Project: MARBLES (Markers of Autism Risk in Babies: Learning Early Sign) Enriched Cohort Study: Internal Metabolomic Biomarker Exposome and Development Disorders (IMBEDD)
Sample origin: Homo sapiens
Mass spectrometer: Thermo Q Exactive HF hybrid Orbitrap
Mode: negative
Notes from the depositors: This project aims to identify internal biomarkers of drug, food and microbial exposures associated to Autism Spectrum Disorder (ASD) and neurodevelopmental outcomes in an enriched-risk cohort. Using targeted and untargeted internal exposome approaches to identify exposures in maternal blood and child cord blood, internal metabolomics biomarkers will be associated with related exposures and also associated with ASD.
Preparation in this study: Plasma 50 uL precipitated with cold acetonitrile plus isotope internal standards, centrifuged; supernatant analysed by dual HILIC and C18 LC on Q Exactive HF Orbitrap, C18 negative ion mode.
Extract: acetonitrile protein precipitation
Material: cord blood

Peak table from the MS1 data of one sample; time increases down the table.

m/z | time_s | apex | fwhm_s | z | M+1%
454.861 | 51 | 2.7e5 | 9 | - | -
370.957 | 51 | 2.5e5 | 13 | - | -
274.917 | 51 | 2.2e5 | 6 | - | -
410.892 | 51 | 2.0e5 | 6 | - | -
340.946 | 51 | 9.6e4 | 4 | - | -
626.856 | 51 | 9.5e4 | 5 | - | -
512.924 | 51 | 8.7e4 | 11 | - | -
118.952 | 51 | 7.1e4 | 2 | - | -
386.894 | 51 | 6.9e4 | 1 | - | -
370.899 | 51 | 5.9e5 | 8 | - | -
99.006 | 51 | 4.4e5 | 11 | - | -
326.930 | 51 | 2.6e5 | 8 | - | -
300.953 | 51 | 2.5e5 | 7 | - | -
144.955 | 51 | 2.4e5 | 7 | - | -
162.968 | 51 | 2.3e5 | 8 | - | -
142.996 | 51 | 2.3e5 | 8 | - | -
250.898 | 51 | 2.2e5 | 7 | - | -
398.931 | 51 | 1.5e5 | 7 | - | -
206.929 | 51 | 1.4e5 | 5 | - | -
279.619 | 51 | 1.2e5 | 3 | - | -
476.864 | 51 | 1.2e5 | 5 | - | -
100.986 | 51 | 1.2e5 | 5 | - | -
498.908 | 51 | 1.1e5 | 8 | - | -
494.853 | 51 | 9.5e4 | 5 | - | -
454.882 | 51 | 9.0e4 | 7 | - | -
290.891 | 51 | 8.4e4 | 3 | - | -
476.921 | 51 | 7.1e4 | 2 | - | -
264.952 | 51 | 6.3e4 | 2 | - | -
120.928 | 51 | 6.2e4 | 3 | - | -
94.981 | 51 | 5.3e5 | 10 | - | -
117.233 | 51 | 3.4e5 | 2 | - | -
368.941 | 51 | 2.9e5 | 9 | - | -
318.886 | 51 | 2.8e5 | 7 | - | -
252.914 | 51 | 2.4e5 | 9 | - | -
522.848 | 51 | 2.2e5 | 11 | - | -
196.968 | 51 | 1.5e5 | 8 | - | -
100.965 | 51 | 1.5e5 | 6 | - | -
144.976 | 51 | 1.4e5 | 1 | - | -
356.920 | 51 | 9.5e4 | 3 | - | -
168.952 | 52 | 3.9e5 | 9 | - | -
544.851 | 52 | 1.7e5 | 6 | - | -
117.192 | 52 | 1.2e5 | 3 | - | -
546.867 | 52 | 9.2e4 | 6 | - | -
238.938 | 52 | 8.6e4 | 9 | - | -
696.802 | 52 | 6.9e4 | 7 | - | -
302.969 | 52 | 5.8e5 | 13 | - | -
400.889 | 52 | 1.2e5 | 6 | - | -
263.013 | 52 | 1.1e5 | 6 | - | -
424.908 | 52 | 7.4e4 | 4 | - | -
634.843 | 52 | 6.8e4 | 4 | - | -
318.943 | 52 | 4.8e5 | 13 | - | -
316.985 | 52 | 3.3e5 | 12 | - | -
147.028 | 52 | 3.2e5 | 11 | - | -
448.307 | 52 | 3.1e5 | 10 | 1 | 34
213.150 | 52 | 2.3e5 | 5 | - | -
402.905 | 52 | 1.3e5 | 12 | - | -
212.942 | 52 | 1.2e5 | 7 | - | -
432.879 | 52 | 9.4e4 | 9 | - | -
538.843 | 52 | 9.0e4 | 6 | - | -
548.921 | 52 | 7.5e4 | 6 | - | -
164.514 | 52 | 7.3e4 | 2 | - | -
221.969 | 52 | 6.5e4 | 5 | - | -
444.936 | 52 | 6.0e4 | 3 | - | -
574.883 | 52 | 5.7e4 | 6 | - | -
144.976 | 53 | 1.2e5 | 2 | - | -
470.835 | 53 | 1.0e5 | 7 | - | -
630.830 | 53 | 9.1e4 | 8 | - | -
620.827 | 53 | 8.8e4 | 6 | - | -
306.926 | 53 | 8.6e4 | 6 | - | -
266.929 | 53 | 7.4e4 | 7 | - | -
158.970 | 53 | 5.7e4 | 2 | - | -
534.905 | 53 | 1.6e5 | 8 | - | -
536.864 | 53 | 1.4e5 | 12 | - | -
680.829 | 53 | 9.8e4 | 6 | - | -
518.932 | 53 | 9.6e4 | 7 | - | -
492.895 | 53 | 7.3e4 | 2 | - | -
690.795 | 53 | 7.2e4 | 5 | - | -
528.897 | 53 | 6.9e4 | 5 | - | -
412.946 | 53 | 6.4e4 | 3 | - | -
396.973 | 53 | 5.7e4 | 2 | - | -
256.237 | 53 | 5.5e4 | 3 | - | -
250.956 | 53 | 3.6e5 | 12 | - | -
506.874 | 53 | 3.0e5 | 13 | - | -
468.876 | 53 | 1.4e5 | 9 | - | -
450.944 | 53 | 1.3e5 | 8 | - | -
606.831 | 53 | 1.2e5 | 7 | - | -
560.826 | 53 | 1.1e5 | 4 | - | -
558.888 | 53 | 1.0e5 | 11 | - | -
690.816 | 53 | 8.0e4 | 2 | - | -
482.934 | 53 | 7.7e4 | 7 | - | -
213.072 | 53 | 6.4e4 | 4 | - | -
484.850 | 53 | 6.3e4 | 2 | - | -
560.883 | 53 | 5.1e4 | 4 | - | -
448.853 | 53 | 4.4e4 | 3 | - | -
117.211 | 53 | 5.9e5 | 2 | - | -
356.941 | 53 | 4.3e5 | 14 | - | -
117.191 | 53 | 2.0e5 | 5 | - | -
484.892 | 53 | 1.5e5 | 16 | - | -
331.001 | 53 | 1.4e5 | 11 | - | -
362.970 | 53 | 1.1e5 | 6 | - | -
